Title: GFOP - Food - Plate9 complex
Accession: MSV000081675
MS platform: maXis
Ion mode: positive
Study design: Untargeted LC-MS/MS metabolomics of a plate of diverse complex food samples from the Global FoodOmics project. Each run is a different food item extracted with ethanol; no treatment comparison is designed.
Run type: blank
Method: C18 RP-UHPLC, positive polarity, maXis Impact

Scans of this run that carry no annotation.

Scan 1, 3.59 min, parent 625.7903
m/z	相対強度
475.992	5.3
477.988	6.7
478.996	3.8
540.008	12.4
541.006	8.6
558.017	5.9
559.020	4.9
622.029	61.5
623.031	100.0
624.033	20.1

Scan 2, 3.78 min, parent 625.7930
m/z	相対強度
393.971	3.8
477.987	5.5
540.006	10.8
541.011	7.1
558.021	5.0
616.794	3.8
622.028	68.8
623.031	100.0
624.033	18.9

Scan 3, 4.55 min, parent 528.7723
m/z	相対強度
126.125	4.8
147.117	3.4
416.352	5.4
417.352	4.0
457.208	13.2
457.707	7.0
519.766	11.1
520.269	11.6
525.757	2.8
528.772	100.0

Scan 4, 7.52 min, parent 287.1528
m/z	相対強度
115.054	6.2
135.040	7.2
143.049	10.1
168.083	4.3
171.042	6.1
180.081	100.0
181.085	17.7
201.056	18.6
202.054	6.6
287.151	4.5

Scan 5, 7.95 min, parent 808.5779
m/z	相対強度
146.980	29.0
184.074	100.0
185.073	4.0
603.535	15.8
604.535	5.2
625.518	17.2
626.517	5.8
749.507	26.5
750.507	8.9
808.578	42.9

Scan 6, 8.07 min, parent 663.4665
m/z	相対強度
184.077	4.6
622.033	12.0
663.466	100.0

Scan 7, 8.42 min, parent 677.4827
m/z	相対強度
184.073	10.4
577.523	3.2
677.479	100.0

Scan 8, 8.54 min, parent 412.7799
m/z	相対強度
184.072	12.4
319.212	9.3
337.207	100.0
338.208	14.5
355.219	18.0
359.246	12.6

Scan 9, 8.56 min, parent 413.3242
m/z	相対強度
86.095	3.3
125.000	4.8
163.017	5.2
181.023	3.2
319.191	5.5
337.206	44.3
338.209	8.0
355.216	5.6
359.246	6.7
413.326	100.0

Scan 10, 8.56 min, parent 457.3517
m/z	相対強度
337.206	12.1
457.350	100.0

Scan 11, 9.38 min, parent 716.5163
m/z	相対強度
97.101	5.4
109.099	6.4
184.073	35.1
239.239	8.1
306.281	8.9
575.503	100.0
576.507	36.5
577.518	35.5
578.524	12.4

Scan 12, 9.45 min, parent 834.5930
m/z	相対強度
146.982	11.5
184.073	100.0
185.076	6.6
629.546	4.2
651.532	12.1
652.534	6.0
775.527	14.6
776.534	7.7
834.601	19.7

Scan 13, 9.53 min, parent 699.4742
m/z	相対強度
184.075	15.0
337.275	5.7
339.294	8.7
699.477	100.0

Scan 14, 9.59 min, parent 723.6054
m/z	相対強度
184.073	3.9
361.272	1.9
579.534	2.3
723.601	100.0

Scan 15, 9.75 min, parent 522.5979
m/z	相対強度
184.073	5.0
362.196	4.1
381.331	5.7
522.598	100.0

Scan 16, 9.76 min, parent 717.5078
m/z	相対強度
175.132	4.7
184.073	100.0
306.283	7.2
313.275	5.1
339.271	5.5
447.291	5.2
575.503	37.2
576.508	12.6
577.517	29.9
578.521	7.4

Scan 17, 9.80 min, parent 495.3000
m/z	相対強度
494.567	91.1
495.303	100.0
495.573	24.7

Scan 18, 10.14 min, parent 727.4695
m/z	相対強度
121.101	7.5
184.073	15.7
294.320	6.8
307.302	11.6
308.296	6.6
339.289	100.0
340.294	16.9
392.293	17.2
589.556	14.7
727.469	52.5

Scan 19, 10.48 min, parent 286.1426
m/z	相対強度
135.046	39.0
143.046	22.5
171.042	24.1
201.055	100.0
210.883	12.6
228.894	29.5
233.900	13.1
238.878	14.0
251.911	14.5
256.890	13.5

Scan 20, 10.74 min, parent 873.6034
m/z	相対強度
186.128	4.8
447.293	4.5
505.337	4.5
679.462	4.7
737.500	4.5
810.606	6.4
869.723	5.3
870.740	4.0
871.736	14.9
873.601	100.0

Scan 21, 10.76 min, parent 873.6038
m/z	相対強度
146.980	4.4
447.296	5.0
563.375	4.9
679.464	5.4
810.594	7.1
869.715	7.5
870.730	6.4
871.672	5.2
871.739	15.9
873.602	100.0

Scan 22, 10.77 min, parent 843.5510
m/z	相対強度
87.042	5.5
184.072	31.5
185.074	5.0
305.981	4.1
475.292	5.0
533.326	7.2
649.412	4.2
707.455	4.8
823.551	5.5
843.555	100.0

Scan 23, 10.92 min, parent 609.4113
m/z	相対強度
310.311	5.3
438.289	3.9
447.294	3.7
563.552	3.8
606.430	3.8
609.411	100.0

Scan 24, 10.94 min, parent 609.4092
m/z	相対強度
87.045	3.1
282.285	3.8
310.296	3.6
313.195	3.4
389.247	3.0
447.291	4.8
563.383	4.7
609.414	100.0

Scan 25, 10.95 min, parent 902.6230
m/z	相対強度
175.134	3.6
186.128	3.5
268.006	3.2
283.998	6.3
389.255	3.7
505.331	3.8
563.376	4.4
605.556	3.4
621.412	3.6
902.622	100.0

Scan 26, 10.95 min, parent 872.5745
m/z	相対強度
146.979	4.8
533.328	5.7
649.418	4.7
707.459	6.2
810.595	9.3
811.604	6.5
869.715	16.7
870.593	4.2
870.722	11.6
872.577	100.0

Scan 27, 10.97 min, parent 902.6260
m/z	相対強度
284.000	6.6
389.258	3.8
447.290	3.7
563.373	4.5
605.561	3.3
621.418	3.7
679.456	3.7
898.760	3.7
899.764	3.5
902.624	100.0

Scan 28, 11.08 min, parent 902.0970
m/z	相対強度
87.045	4.6
117.091	3.2
283.999	4.5
475.288	3.1
591.364	3.6
649.411	5.1
707.459	4.3
765.493	4.6
898.756	5.9
902.100	100.0

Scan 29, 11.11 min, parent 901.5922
m/z	相対強度
475.288	3.9
591.373	6.6
605.552	4.0
649.419	7.3
707.437	4.0
897.750	7.8
898.751	8.3
899.620	5.6
899.753	5.8
901.593	100.0

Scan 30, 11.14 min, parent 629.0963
m/z	相対強度
371.234	2.8
389.253	3.5
438.284	2.9
496.331	3.2
525.349	3.0
626.400	2.9
629.095	100.0

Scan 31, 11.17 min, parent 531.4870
m/z	相対強度
531.393	4.1
531.486	100.0

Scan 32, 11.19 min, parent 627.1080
m/z	相対強度
380.249	25.2
389.250	31.5
409.273	42.1
438.294	31.5
447.290	56.7
467.810	34.6
563.376	25.9
622.424	29.6
624.036	100.0
624.382	54.2

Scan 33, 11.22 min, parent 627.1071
m/z	相対強度
438.288	29.1
447.288	27.0
496.329	12.0
542.004	14.7
623.034	12.1
624.028	100.0
624.379	13.6
625.039	13.0
625.289	14.3
625.387	13.4

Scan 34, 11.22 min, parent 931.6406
m/z	相対強度
157.122	4.1
200.124	3.9
273.188	3.8
447.290	3.0
533.337	3.3
534.324	2.8
707.453	4.3
795.555	3.0
928.647	3.3
931.636	100.0

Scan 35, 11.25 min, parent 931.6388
m/z	相対強度
87.044	5.0
175.134	4.7
475.287	5.5
533.338	5.3
591.373	5.6
649.418	6.7
765.509	6.7
928.635	5.4
929.639	4.3
931.629	100.0

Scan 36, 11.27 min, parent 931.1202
m/z	相対強度
175.134	3.9
184.074	4.6
475.284	4.4
649.412	4.9
707.460	4.2
765.497	5.9
823.536	4.0
928.643	4.0
929.151	4.0
931.118	100.0

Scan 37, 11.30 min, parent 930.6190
m/z	相対強度
533.323	4.7
591.367	6.1
649.411	6.0
707.435	3.6
759.649	4.9
760.652	3.9
765.488	3.6
823.538	5.3
928.641	4.1
930.618	100.0

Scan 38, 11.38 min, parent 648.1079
m/z	相対強度
380.253	3.1
447.294	2.7
503.315	3.1
505.341	3.2
525.359	2.7
621.424	4.8
648.107	100.0

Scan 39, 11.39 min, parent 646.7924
m/z	相対強度
175.130	71.9
264.272	67.8
380.242	66.5
389.248	92.5
409.273	61.6
438.293	93.2
447.292	89.7
467.313	76.0
505.335	100.0

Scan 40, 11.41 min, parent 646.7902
m/z	相対強度
313.197	53.5
380.246	63.8
389.251	53.0
409.278	55.7
438.291	50.3
467.324	67.6
505.331	100.0
563.374	73.5
621.416	56.2
622.422	50.3

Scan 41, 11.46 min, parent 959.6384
m/z	相対強度
157.121	6.7
184.071	18.7
475.278	5.0
591.375	8.2
649.412	9.2
707.455	6.0
788.618	7.3
789.625	5.4
957.172	6.0
959.633	100.0

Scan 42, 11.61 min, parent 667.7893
m/z	相対強度
117.094	3.2
313.200	3.6
380.242	2.9
409.266	2.9
467.321	2.9
475.282	2.8
621.428	2.8
646.425	3.4
665.540	2.9
667.789	100.0

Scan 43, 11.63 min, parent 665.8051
m/z	相対強度
117.096	69.2
322.209	57.4
380.251	54.4
389.256	51.5
438.295	58.0
447.295	79.9
505.336	100.0
525.860	75.7
652.110	50.3
663.458	52.7

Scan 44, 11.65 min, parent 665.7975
m/z	相対強度
365.221	68.9
380.247	65.5
389.244	88.5
409.266	100.0
423.264	100.0
447.303	95.3
467.310	95.9
651.766	80.4
652.103	75.7
662.460	79.1

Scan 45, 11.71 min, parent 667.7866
m/z	相対強度
409.264	2.3
438.293	3.3
447.288	3.9
467.316	2.6
481.807	2.2
505.330	2.9
525.351	2.5
651.439	2.4
651.767	3.1
667.787	100.0

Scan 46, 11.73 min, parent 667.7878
m/z	相対強度
389.251	1.9
409.267	2.4
409.766	2.9
438.283	2.4
458.304	1.9
467.307	2.3
505.332	3.6
621.422	2.9
652.439	2.0
667.789	100.0

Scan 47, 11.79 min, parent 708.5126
m/z	相対強度
439.203	8.7
495.267	64.0
496.268	19.7
551.329	81.1
552.332	32.2
607.393	100.0
608.393	40.8
663.455	94.2
664.456	44.9
665.459	12.5

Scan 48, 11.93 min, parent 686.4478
m/z	相対強度
365.222	3.7
409.267	7.9
452.281	4.5
467.311	4.1
563.380	4.3
649.423	3.8
670.784	3.7
671.451	5.4
679.450	6.0
686.449	100.0

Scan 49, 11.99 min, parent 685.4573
m/z	相対強度
186.126	35.7
389.248	27.6
467.308	37.2
481.319	24.6
496.324	30.6
563.376	34.7
615.498	100.0
616.510	48.1
679.461	30.6
683.433	45.6

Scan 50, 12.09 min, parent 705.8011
m/z	相対強度
200.122	5.7
423.266	8.1
452.289	7.1
480.295	5.8
607.399	5.6
649.417	7.8
690.463	5.7
690.810	6.1
703.534	8.7
705.800	100.0

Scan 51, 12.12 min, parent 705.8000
m/z	相対強度
394.241	6.3
423.265	6.0
481.312	4.8
591.384	6.1
641.539	4.4
690.121	7.1
690.475	5.7
690.793	4.7
703.549	12.5
705.800	100.0

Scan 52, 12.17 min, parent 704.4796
m/z	相対強度
321.239	55.2
475.290	69.1
481.305	91.0
481.813	51.5
510.329	81.9
533.334	64.3
690.120	58.8
690.468	100.0
690.818	61.2
691.137	49.7

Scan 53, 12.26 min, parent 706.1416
m/z	相対強度
87.044	5.1
380.249	5.5
438.285	7.4
438.779	4.5
703.550	23.8
704.554	9.1
706.143	100.0

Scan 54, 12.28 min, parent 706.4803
m/z	相対強度
495.268	4.0
554.875	3.5
621.421	3.6
690.465	3.8
703.548	15.8
704.544	9.9
706.482	100.0

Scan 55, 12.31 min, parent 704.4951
m/z	相対強度
409.271	93.2
438.794	75.0
496.333	100.0
505.341	89.4
554.378	73.1

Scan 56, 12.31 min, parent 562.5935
m/z	相対強度
310.316	10.4
559.393	5.2
559.519	37.5
560.379	5.4
560.529	27.5
562.593	100.0

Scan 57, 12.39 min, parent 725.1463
m/z	相対強度
417.246	7.1
475.294	6.9
510.326	5.6
533.352	5.6
591.366	7.0
685.439	24.0
686.436	7.9
706.480	8.3
709.484	7.5
725.145	100.0

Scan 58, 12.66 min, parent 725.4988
m/z	相対強度
525.353	6.2
685.437	20.8
686.439	12.4
725.495	100.0

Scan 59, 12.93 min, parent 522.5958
m/z	相対強度
254.282	20.4
282.314	7.5
492.546	4.2
493.562	7.3
522.600	100.0

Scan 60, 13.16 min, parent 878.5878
m/z	相対強度
146.982	35.3
605.551	20.5
606.556	7.4
627.531	18.1
628.535	11.1
751.527	38.8
752.528	17.7
810.599	100.0
811.605	57.5
812.607	13.9

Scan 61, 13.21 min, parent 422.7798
m/z	相対強度
124.999	65.9
143.002	27.6
163.016	100.0
174.991	28.5
181.028	27.3
184.074	75.4
189.006	65.3
335.170	44.0
354.196	58.0
355.194	74.2

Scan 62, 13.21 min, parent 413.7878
m/z	相対強度
124.999	13.5
163.015	15.5
184.073	8.2
321.212	17.2
339.221	100.0
340.225	15.7
341.233	12.2
357.231	41.2
358.232	8.6
359.245	26.1

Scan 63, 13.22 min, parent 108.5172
m/z	相対強度
57.937	53.1
88.002	65.3
97.008	100.0
99.950	43.1
101.948	28.6
102.952	33.1
106.016	43.4

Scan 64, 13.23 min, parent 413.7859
m/z	相対強度
124.999	17.0
163.014	17.9
321.209	19.8
339.221	100.0
340.225	21.2
341.236	11.6
357.232	47.9
358.232	9.8
359.247	24.2
360.251	8.1
